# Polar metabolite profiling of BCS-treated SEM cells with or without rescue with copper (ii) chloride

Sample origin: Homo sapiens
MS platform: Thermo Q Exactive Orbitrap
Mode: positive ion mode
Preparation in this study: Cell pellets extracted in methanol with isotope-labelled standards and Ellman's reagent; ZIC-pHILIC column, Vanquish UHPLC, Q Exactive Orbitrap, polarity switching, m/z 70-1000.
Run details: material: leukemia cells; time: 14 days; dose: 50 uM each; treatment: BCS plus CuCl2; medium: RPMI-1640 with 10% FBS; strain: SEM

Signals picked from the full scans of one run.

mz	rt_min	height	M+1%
158.154	10.22	7.7e5	-
625.111	10.22	4.9e5	22
191.066	10.22	2.9e5	-
185.056	10.22	2.8e5	-
449.336	10.22	1.7e5	-
260.053	10.22	1.5e5	-
445.382	10.22	1.2e5	-
246.116	10.22	1.0e5	-
399.993	10.22	9.5e4	-
123.080	10.22	9.5e4	-
123.117	10.22	8.8e4	-
664.454	10.22	7.6e4	-
279.093	10.22	7.0e4	-
146.118	10.22	6.7e4	-
405.008	10.24	4.2e5	-
168.065	10.24	3.3e5	-
422.035	10.24	2.6e5	-
255.065	10.24	2.0e5	-
229.199	10.24	1.3e5	-
342.102	10.24	1.1e5	-
103.955	10.24	1.0e5	-
263.076	10.24	1.0e5	-
360.112	10.24	9.9e4	-
302.243	10.24	9.5e4	-
242.066	10.24	8.3e4	-
144.066	10.27	5.9e5	-
322.016	10.27	3.6e5	-
652.049	10.27	2.9e5	-
646.041	10.27	1.6e5	-
418.004	10.27	1.2e5	-
426.989	10.27	1.1e5	-
167.034	10.27	1.1e5	-
124.039	10.27	9.0e4	-
708.043	10.27	8.2e4	-
572.065	10.27	7.7e4	-
231.061	10.27	7.5e4	-
615.149	10.29	3.9e5	24
236.077	10.29	2.7e5	-
324.058	10.29	2.3e5	-
126.055	10.29	1.6e5	-
206.066	10.29	1.5e5	-
208.081	10.29	1.4e5	-
258.061	10.29	1.3e5	-
232.081	10.29	1.0e5	-
351.091	10.29	8.7e4	-
250.988	10.29	7.9e4	-
370.167	10.29	7.3e4	-
503.230	10.29	6.8e4	-
136.105	10.29	6.7e4	-
103.131	10.29	6.5e4	-
365.206	10.29	6.2e4	-
293.195	10.29	6.2e4	-
276.118	10.32	3.5e5	-
233.065	10.32	1.8e5	-
215.055	10.32	1.4e5	-
577.088	10.32	1.2e5	-
174.998	10.32	1.0e5	-
336.023	10.34	2.1e5	-
231.097	10.37	7.9e5	10
277.139	10.37	2.6e5	-
235.092	10.37	2.6e5	-
365.067	10.37	1.3e5	-
965.094	10.37	1.0e5	-
912.160	10.37	7.8e4	-
257.077	10.39	1.7e5	-
187.071	10.39	1.7e5	-
291.949	10.39	1.6e5	-
364.091	10.39	1.6e5	-
453.033	10.39	1.4e5	-
251.041	10.39	1.3e5	-
254.087	10.39	1.2e5	-
248.042	10.39	8.0e4	-
234.061	10.39	7.5e4	-
271.027	10.42	1.5e5	-
173.044	10.42	8.8e4	-
171.102	10.42	7.6e4	-
203.062	10.42	7.5e4	-
435.218	10.42	7.2e4	-
426.123	10.42	6.9e4	-
231.011	10.44	3.6e5	-
757.081	10.44	2.7e5	23
289.053	10.44	1.5e5	-
284.097	10.44	1.1e5	-
271.104	10.44	9.5e4	-
190.993	10.47	1.4e5	-
349.053	10.47	1.3e5	-
209.003	10.47	1.0e5	-
137.046	10.47	6.9e4	-
129.147	10.49	1.0e5	-
262.103	10.52	3.5e5	-
391.960	10.52	8.0e4	-
243.058	10.54	7.6e4	-
181.034	10.54	6.8e4	-
269.077	10.57	2.1e5	-
179.035	10.57	1.6e5	-
268.103	10.57	9.4e4	-
162.009	10.57	7.8e4	-
146.165	10.59	7.2e5	-
221.077	10.59	4.4e5	-
232.140	10.59	3.1e5	-
259.042	10.59	1.9e5	-
415.084	10.59	9.5e4	-
314.107	10.59	9.0e4	-
266.027	10.59	6.5e4	-
252.049	10.59	6.2e4	-
241.032	10.62	2.8e5	-
244.067	10.62	1.8e5	-
129.139	10.62	1.1e5	-
393.102	10.62	1.1e5	-
204.134	10.62	1.0e5	-
399.048	10.62	8.6e4	-
271.152	10.62	7.7e4	-
319.160	10.62	7.7e4	-
229.032	10.62	7.2e4	-
212.056	10.62	7.0e4	-
433.094	10.62	6.9e4	-
87.104	10.62	6.4e4	-
145.061	10.64	3.4e5	-
357.055	10.64	3.2e5	-
172.024	10.64	3.2e5	-
146.045	10.64	2.9e5	-
222.061	10.64	1.6e5	-
398.057	10.64	1.3e5	-
380.047	10.64	9.4e4	-
246.061	10.64	9.0e4	-
206.077	10.64	7.8e4	-
324.058	10.64	7.5e4	-
217.082	10.64	7.3e4	-
527.158	10.64	7.2e4	-
413.265	10.64	6.3e4	-
290.146	10.67	4.5e5	-
307.026	10.67	3.8e5	-
161.056	10.67	3.3e5	-
250.051	10.67	2.8e5	-
391.101	10.67	2.5e5	-
302.070	10.67	1.8e5	-
150.998	10.67	1.7e5	-
283.018	10.67	1.6e5	-
383.102	10.67	1.2e5	-
355.062	10.67	1.2e5	-
386.145	10.67	1.2e5	-
163.071	10.67	1.1e5	-
229.043	10.67	1.1e5	-
261.121	10.67	1.1e5	-
266.087	10.67	1.0e5	-
381.050	10.67	1.0e5	-
390.104	10.67	9.9e4	-
306.029	10.67	9.9e4	-
322.999	10.67	8.8e4	-
299.087	10.67	8.7e4	-
359.012	10.67	8.5e4	-
338.076	10.67	8.1e4	-
219.134	10.67	7.7e4	-
477.084	10.67	6.4e4	-
522.202	10.67	6.2e4	-
230.066	10.69	7.2e5	10
281.030	10.69	5.4e5	-
383.115	10.69	4.3e5	-
223.075	10.69	4.2e5	-
248.087	10.69	3.7e5	-
317.047	10.69	3.2e5	-
184.066	10.69	2.7e5	-
385.002	10.69	1.9e5	-
431.078	10.69	1.6e5	-
301.052	10.69	1.5e5	-
391.086	10.69	1.4e5	-
243.026	10.69	1.3e5	-
172.116	10.69	1.3e5	-
219.027	10.69	1.2e5	-
269.027	10.69	1.0e5	-
253.032	10.69	1.0e5	-
297.003	10.69	9.1e4	-
262.077	10.69	7.5e4	-
449.089	10.69	6.9e4	-
338.034	10.69	6.5e4	-
104.071	10.72	6.8e5	-
230.027	10.72	4.6e5	-
184.049	10.72	3.3e5	-
245.027	10.72	2.0e5	-
198.097	10.72	1.4e5	-
419.079	10.72	1.1e5	-
246.001	10.72	8.3e4	-
403.013	10.72	7.9e4	-
134.118	10.74	7.9e5	-
262.139	10.74	2.7e5	-
304.161	10.74	2.5e5	-
347.057	10.74	2.4e5	-
337.061	10.74	1.2e5	-
272.038	10.74	1.1e5	-
208.045	10.74	1.0e5	-
222.982	10.74	8.9e4	-
299.037	10.74	7.7e4	-
118.065	10.74	6.5e4	-
287.037	10.77	9.4e4	-
178.993	10.79	1.8e5	-
222.040	10.79	8.6e4	-
273.072	10.79	7.0e4	-
868.132	10.82	1.2e5	-
283.042	10.82	1.0e5	-
347.071	10.82	6.6e4	-
